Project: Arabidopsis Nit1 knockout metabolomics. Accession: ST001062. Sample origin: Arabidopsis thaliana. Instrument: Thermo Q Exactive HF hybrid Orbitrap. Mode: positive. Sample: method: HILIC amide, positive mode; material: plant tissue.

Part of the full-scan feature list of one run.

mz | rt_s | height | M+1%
118.0863 | 562 | 3.4e6 | -
147.0765 | 562 | 1.6e6 | -
187.1260 | 564 | 7.1e5 | -
349.2310 | 565 | 4.0e6 | 12
176.1162 | 565 | 3.7e6 | -
130.0976 | 565 | 8.7e5 | -
338.1860 | 565 | 7.5e5 | -
197.1012 | 565 | 9.2e5 | -
158.0925 | 565 | 6.8e5 | -
205.1299 | 565 | 8.9e5 | -
77.0389 | 566 | 5.6e5 | -
184.0833 | 567 | 9.2e5 | -
522.2034 | 567 | 2.7e6 | 20
156.1132 | 567 | 6.7e5 | -
527.1587 | 568 | 2.9e6 | 22
779.7689 | 569 | 1.4e6 | 107
779.6019 | 569 | 6.5e5 | 209
115.0867 | 569 | 1.8e6 | -
98.0602 | 569 | 5.2e5 | -
330.1791 | 570 | 9.7e5 | 11
129.1023 | 570 | 8.1e5 | -
169.0948 | 570 | 6.3e5 | -
243.0268 | 570 | 6.2e5 | -
102.0551 | 570 | 3.4e6 | -
109.0285 | 570 | 1.3e6 | 5
283.0192 | 570 | 8.2e5 | -
244.0931 | 571 | 4.0e6 | 10
293.2338 | 571 | 7.1e5 | 17
115.0867 | 572 | 3.2e6 | 6
316.1635 | 572 | 6.6e5 | -
318.2026 | 572 | 5.1e5 | -
70.0652 | 573 | 5.3e5 | -
203.1028 | 573 | 1.5e6 | 10
216.2072 | 574 | 6.9e5 | 15
74.0965 | 575 | 2.5e6 | -
301.2237 | 575 | 2.1e6 | -
264.1920 | 575 | 1.1e6 | 10
163.1330 | 575 | 2.2e6 | -
204.1344 | 576 | 1.4e6 | 12
88.0758 | 576 | 3.9e6 | -
118.0863 | 577 | 3.5e6 | -
147.0765 | 577 | 2.2e6 | -
293.1822 | 577 | 1.4e6 | 12
118.0652 | 577 | 1.8e6 | -
260.0533 | 577 | 1.6e6 | 9
276.1670 | 577 | 1.1e6 | -
61.0399 | 577 | 9.4e5 | -
296.0298 | 577 | 8.1e5 | -
77.0389 | 578 | 6.1e5 | -
118.0863 | 579 | 3.0e6 | -
365.1058 | 579 | 1.9e6 | 11
102.0551 | 579 | 1.3e6 | -
304.1870 | 579 | 1.2e6 | 14
360.1503 | 579 | 1.1e6 | 14
250.0937 | 579 | 8.1e5 | -
214.0992 | 579 | 7.5e5 | -
298.0972 | 579 | 5.6e5 | 7
99.7841 | 579 | 5.3e5 | -
262.1035 | 580 | 8.9e5 | 10
84.0445 | 580 | 1.0e6 | -
492.1924 | 580 | 5.6e5 | -
61.0399 | 581 | 9.2e5 | -
211.0645 | 581 | 6.0e5 | -
302.1173 | 582 | 5.5e5 | 17
84.0445 | 583 | 9.5e5 | -
184.9857 | 583 | 7.1e5 | -
276.1557 | 583 | 6.3e5 | 11
204.1345 | 583 | 6.2e5 | 6
118.0863 | 584 | 3.4e6 | -
251.1603 | 584 | 6.2e5 | 13
337.1721 | 584 | 1.1e6 | 13
84.0445 | 584 | 1.0e6 | -
293.1168 | 584 | 5.5e5 | 12
214.0802 | 585 | 7.9e5 | -
379.0851 | 585 | 1.9e6 | 14
214.1020 | 585 | 8.3e5 | -
259.1477 | 585 | 5.3e5 | 14
130.0500 | 586 | 1.3e6 | -
277.1397 | 586 | 1.4e6 | 9
524.0984 | 587 | 1.3e6 | 18
374.1296 | 587 | 3.5e6 | 14
261.1560 | 587 | 6.7e5 | -
88.0758 | 588 | 3.8e6 | -
261.0373 | 588 | 5.1e5 | -
664.1170 | 588 | 7.8e5 | -
123.0553 | 589 | 1.1e6 | -
243.2182 | 589 | 7.0e5 | -
147.1624 | 589 | 5.6e5 | -
95.0439 | 590 | 3.4e6 | -
73.5318 | 590 | 2.2e6 | -
332.9642 | 590 | 1.7e6 | -
94.5469 | 590 | 1.6e6 | -
403.0490 | 590 | 1.5e6 | 13
160.1810 | 590 | 1.3e6 | -
245.9950 | 590 | 8.8e5 | -
111.0060 | 590 | 6.6e5 | -
297.9443 | 590 | 5.6e5 | -
132.0141 | 590 | 5.5e5 | -
231.2181 | 590 | 5.3e5 | -
202.1915 | 590 | 5.2e5 | -
129.1387 | 590 | 4.2e6 | -
171.0435 | 590 | 3.2e6 | -
379.9975 | 590 | 2.6e6 | -
170.0462 | 590 | 2.5e6 | -
155.0302 | 590 | 2.2e6 | -
311.9718 | 590 | 2.2e6 | 34
268.9481 | 590 | 2.1e6 | -
100.0245 | 590 | 1.8e6 | -
141.0510 | 590 | 1.8e6 | -
124.0413 | 590 | 1.6e6 | -
125.0380 | 590 | 1.5e6 | -
324.2132 | 590 | 1.5e6 | -
112.1121 | 590 | 1.4e6 | -
288.9560 | 590 | 1.3e6 | 26
451.9501 | 590 | 1.1e6 | -
412.9211 | 590 | 1.0e6 | -
471.0242 | 590 | 9.4e5 | -
62.0240 | 590 | 9.3e5 | -
270.9455 | 590 | 9.1e5 | 17
66.2525 | 590 | 8.8e5 | -
269.9490 | 590 | 8.5e5 | -
329.9826 | 590 | 8.1e5 | 22
470.9124 | 590 | 7.8e5 | -
357.0435 | 590 | 7.4e5 | -
180.0731 | 590 | 7.3e5 | -
341.1019 | 590 | 7.1e5 | -
611.8902 | 590 | 6.2e5 | -
383.9298 | 590 | 5.8e5 | -
384.9268 | 590 | 5.3e5 | -
324.0333 | 590 | 5.3e5 | -
356.9815 | 591 | 4.8e6 | -
424.9563 | 591 | 4.6e6 | -
83.5360 | 591 | 4.4e6 | -
82.0139 | 591 | 4.2e6 | -
338.9708 | 591 | 3.7e6 | -
339.9668 | 591 | 3.6e6 | 36
83.0375 | 591 | 3.5e6 | -
286.9588 | 591 | 2.9e6 | -
182.9626 | 591 | 2.8e6 | -
94.5455 | 591 | 2.6e6 | -
400.9392 | 591 | 2.4e6 | -
314.9537 | 591 | 2.4e6 | -
380.9934 | 591 | 2.3e6 | 36
401.9403 | 591 | 1.7e6 | -
71.0292 | 591 | 1.7e6 | -
410.9236 | 591 | 1.6e6 | -
114.0038 | 591 | 1.6e6 | -
287.9595 | 591 | 1.3e6 | -
202.9708 | 591 | 1.2e6 | -
382.9284 | 591 | 1.2e6 | -
496.9090 | 591 | 1.2e6 | -
152.0326 | 591 | 1.1e6 | -
92.5412 | 591 | 9.8e5 | -
316.9510 | 591 | 9.8e5 | -
516.9179 | 591 | 9.7e5 | 44
184.9604 | 591 | 9.3e5 | -
468.9138 | 591 | 9.2e5 | -
498.9074 | 591 | 9.0e5 | -
582.8945 | 591 | 8.7e5 | -
315.9548 | 591 | 8.7e5 | -
201.9740 | 591 | 8.3e5 | -
583.8955 | 591 | 8.3e5 | -
497.9104 | 591 | 8.1e5 | -
538.9368 | 591 | 7.7e5 | -
333.9653 | 591 | 7.5e5 | -
585.8941 | 591 | 7.4e5 | 55
537.9357 | 591 | 7.3e5 | -
334.9616 | 591 | 7.2e5 | -
610.8886 | 591 | 6.9e5 | -
515.9205 | 591 | 6.9e5 | -
92.0428 | 591 | 6.9e5 | -
168.5651 | 591 | 6.6e5 | -
241.0157 | 591 | 6.5e5 | -
526.9025 | 591 | 6.4e5 | 31
430.9324 | 591 | 6.3e5 | 27
524.9038 | 591 | 6.0e5 | -
452.9515 | 591 | 5.8e5 | -
413.9225 | 591 | 5.7e5 | -
66.2536 | 591 | 5.5e5 | -
269.0109 | 591 | 1.9e6 | -
296.9430 | 591 | 1.6e6 | -
402.9368 | 591 | 1.6e6 | 36
411.9246 | 591 | 9.9e5 | -
514.9197 | 591 | 9.9e5 | -
584.8930 | 591 | 9.1e5 | -
219.9846 | 591 | 7.7e5 | -
304.9694 | 591 | 7.2e5 | -
428.9343 | 591 | 7.0e5 | -
183.9638 | 591 | 6.5e5 | -
298.9407 | 591 | 6.4e5 | -
83.0147 | 591 | 6.4e5 | -
612.8878 | 591 | 5.3e5 | -
103.0504 | 592 | 9.3e5 | -
395.9605 | 592 | 6.7e5 | 29
151.0466 | 592 | 6.5e5 | -
154.0362 | 592 | 2.3e6 | -
151.0426 | 592 | 2.3e6 | -
327.9854 | 592 | 2.1e6 | -
151.0297 | 592 | 1.9e6 | -
310.9758 | 592 | 1.8e6 | -
323.0913 | 592 | 1.4e6 | 17
328.9863 | 592 | 9.5e5 | -
539.9349 | 592 | 7.4e5 | -
151.0012 | 592 | 6.8e5 | -
469.9151 | 592 | 6.8e5 | -
84.0115 | 592 | 5.9e5 | -
164.0671 | 593 | 7.4e5 | -
226.9877 | 593 | 6.4e5 | -
453.9488 | 593 | 5.4e5 | -
218.9838 | 593 | 2.4e6 | -
68.9824 | 593 | 2.3e6 | -
86.9927 | 593 | 1.5e6 | -
62.0240 | 593 | 6.9e5 | -
220.9813 | 593 | 6.0e5 | -
77.0389 | 593 | 5.8e5 | -
128.0239 | 593 | 5.7e5 | -
200.9732 | 594 | 3.3e6 | -
110.0136 | 594 | 9.3e5 | -
214.1015 | 594 | 8.5e5 | -
151.0411 | 594 | 1.4e6 | -
83.0388 | 595 | 1.0e6 | -
83.0379 | 595 | 1.8e6 | -
84.0445 | 596 | 9.5e5 | -
74.0601 | 596 | 5.7e5 | -
168.0257 | 597 | 8.0e5 | -
217.2026 | 597 | 8.2e5 | -
72.0809 | 597 | 4.5e6 | -
126.1280 | 597 | 5.8e5 | -
143.1546 | 597 | 5.3e5 | -
130.1421 | 598 | 4.8e6 | -
84.0809 | 598 | 3.4e6 | -
148.3434 | 598 | 7.6e5 | -
146.6536 | 598 | 5.4e5 | -
214.1402 | 599 | 4.2e6 | 14
144.0347 | 599 | 7.4e5 | -
328.1207 | 599 | 6.9e5 | 25
145.6819 | 599 | 7.7e5 | -
146.6510 | 599 | 7.2e5 | -
147.6589 | 599 | 5.7e5 | -
75.0918 | 599 | 9.0e5 | -
146.1344 | 600 | 1.6e6 | -
146.1481 | 600 | 7.2e5 | -
304.1506 | 601 | 4.6e6 | 11
326.1201 | 601 | 5.5e5 | -
77.0389 | 601 | 6.6e5 | -
88.0758 | 604 | 3.7e6 | -
214.1016 | 604 | 8.7e5 | -
202.9974 | 606 | 5.7e5 | -
77.0389 | 607 | 7.3e5 | -
216.0950 | 607 | 6.4e5 | -
239.9668 | 608 | 2.0e6 | -
257.9773 | 608 | 9.1e5 | -
144.0465 | 608 | 5.5e5 | -
84.0809 | 609 | 2.0e6 | -
160.1810 | 609 | 1.7e6 | -
280.9934 | 609 | 9.3e5 | -
230.1178 | 609 | 9.0e5 | -
75.0918 | 609 | 8.1e5 | -
233.1974 | 609 | 7.2e5 | -
369.9248 | 609 | 6.4e5 | -
345.0306 | 609 | 5.7e5 | -
148.3312 | 609 | 5.6e5 | -
260.2084 | 609 | 5.6e5 | -
171.0056 | 609 | 4.0e6 | -
264.9497 | 609 | 1.5e6 | -
300.9640 | 609 | 1.3e6 | -
278.2076 | 609 | 1.1e6 | -
139.0181 | 609 | 8.9e5 | -
516.8631 | 609 | 7.8e5 | -
162.1601 | 609 | 7.0e5 | -
519.8535 | 609 | 5.6e5 | -
476.8309 | 609 | 5.1e5 | -
216.9220 | 609 | 1.2e6 | -
158.9279 | 609 | 9.0e5 | -
234.9326 | 609 | 8.8e5 | -
133.9763 | 609 | 8.2e5 | -
203.2233 | 609 | 7.9e5 | -
385.3962 | 609 | 7.8e5 | -
326.0570 | 609 | 6.3e5 | -
327.4260 | 610 | 1.2e6 | -
645.8183 | 610 | 9.2e5 | -
427.8654 | 610 | 8.9e5 | -
734.7490 | 610 | 8.7e5 | -
392.4051 | 610 | 7.9e5 | -
79.5196 | 610 | 7.5e5 | -
383.9015 | 610 | 6.9e5 | -
448.8803 | 610 | 6.6e5 | -
374.8961 | 610 | 5.2e5 | -
102.9704 | 610 | 4.8e6 | -
318.4206 | 610 | 4.6e6 | 4
259.9374 | 610 | 4.2e6 | 5
604.7916 | 610 | 3.1e6 | 17
439.3733 | 610 | 3.1e6 | -
320.9231 | 610 | 2.2e6 | 20
450.8812 | 610 | 2.0e6 | -
277.9480 | 610 | 1.9e6 | -
236.9213 | 610 | 1.9e6 | -
348.8687 | 610 | 1.8e6 | -
61.0076 | 610 | 1.7e6 | -
100.0329 | 610 | 1.7e6 | -
339.0690 | 610 | 1.6e6 | -
330.4303 | 610 | 1.6e6 | 34
365.3887 | 610 | 1.5e6 | -
478.8269 | 610 | 1.1e6 | -
140.9179 | 610 | 1.1e6 | -
395.4093 | 610 | 1.1e6 | -
147.1714 | 610 | 1.0e6 | -
63.9847 | 610 | 9.9e5 | -
129.9813 | 610 | 9.9e5 | -
126.9836 | 610 | 9.6e5 | -
147.9896 | 610 | 9.5e5 | -
495.3463 | 610 | 9.2e5 | -
176.5539 | 610 | 7.7e5 | -
169.0171 | 610 | 6.8e5 | -
524.8654 | 610 | 5.1e5 | -
380.8970 | 611 | 3.7e6 | -
81.5206 | 611 | 3.2e6 | -
448.3787 | 611 | 3.0e6 | -
374.3944 | 611 | 2.8e6 | -
341.4368 | 611 | 2.7e6 | -
338.9339 | 611 | 2.0e6 | -
459.8868 | 611 | 2.0e6 | -
389.8953 | 611 | 1.9e6 | -
309.4152 | 611 | 1.7e6 | -
504.3525 | 611 | 1.6e6 | -
430.3677 | 611 | 1.6e6 | -
366.8791 | 611 | 1.2e6 | -
605.0101 | 611 | 1.2e6 | -
169.0089 | 611 | 1.1e6 | -
622.8026 | 611 | 1.0e6 | -
391.8586 | 611 | 9.9e5 | -
276.9332 | 611 | 9.4e5 | -
155.5049 | 611 | 9.0e5 | -
580.8394 | 611 | 8.7e5 | -
569.3311 | 611 | 8.0e5 | -
483.8394 | 611 | 7.7e5 | -
407.9058 | 611 | 7.4e5 | -
108.5365 | 611 | 7.2e5 | -
396.9041 | 611 | 7.0e5 | -
450.3753 | 611 | 6.3e5 | -
300.4103 | 611 | 6.3e5 | -
63.9857 | 611 | 6.2e5 | -
318.9224 | 611 | 5.9e5 | 32
439.8751 | 611 | 5.6e5 | -
92.5224 | 611 | 5.4e5 | -
77.0389 | 611 | 5.4e5 | -
496.8372 | 611 | 5.3e5 | -
88.9527 | 611 | 4.5e6 | -
218.9107 | 611 | 3.7e6 | -
91.0276 | 611 | 1.6e6 | -
86.9558 | 611 | 1.2e6 | -
316.0528 | 611 | 1.1e6 | -
102.5356 | 611 | 1.0e6 | -
405.0098 | 611 | 9.8e5 | -
298.0424 | 611 | 8.6e5 | -
513.3575 | 611 | 8.5e5 | -
267.9277 | 611 | 7.5e5 | -
368.8426 | 611 | 6.7e5 | -
506.3486 | 611 | 6.4e5 | -
92.9498 | 611 | 6.3e5 | -
330.4042 | 611 | 5.5e5 | -
177.9483 | 611 | 2.8e6 | -
195.9589 | 611 | 2.6e6 | -
307.9063 | 611 | 1.7e6 | -
168.0103 | 611 | 1.4e6 | -
341.9122 | 611 | 1.2e6 | -
409.8693 | 611 | 1.2e6 | -
111.5410 | 611 | 1.0e6 | -
350.8324 | 611 | 8.0e5 | -
256.4198 | 611 | 6.2e5 | -
136.9218 | 611 | 5.6e5 | -
266.8800 | 611 | 5.4e5 | -
208.9760 | 611 | 5.3e5 | -
426.9291 | 612 | 3.7e6 | -
325.9170 | 612 | 2.1e6 | -
348.9329 | 612 | 2.1e6 | -
236.9854 | 612 | 2.1e6 | -
260.0016 | 612 | 1.2e6 | -
186.0269 | 612 | 9.0e5 | -
432.8853 | 612 | 8.2e5 | -
397.8861 | 612 | 7.3e5 | -
139.0181 | 612 | 7.2e5 | -
171.9919 | 612 | 6.8e5 | -
275.9593 | 612 | 6.6e5 | -
276.4576 | 612 | 6.1e5 | -
302.9272 | 612 | 5.8e5 | -
97.9915 | 612 | 3.4e6 | -
406.4156 | 612 | 2.0e6 | -
162.0075 | 612 | 1.7e6 | -
126.0116 | 612 | 6.4e5 | -
125.9949 | 612 | 5.7e5 | -
125.9889 | 613 | 3.8e6 | -
232.1198 | 613 | 1.5e6 | -
77.0389 | 614 | 6.8e5 | -
125.9921 | 615 | 1.5e6 | -
146.1721 | 615 | 1.4e6 | -
139.0181 | 615 | 7.2e5 | -
122.5472 | 615 | 5.2e5 | -
471.3942 | 615 | 5.1e5 | -
88.0758 | 615 | 3.4e6 | -
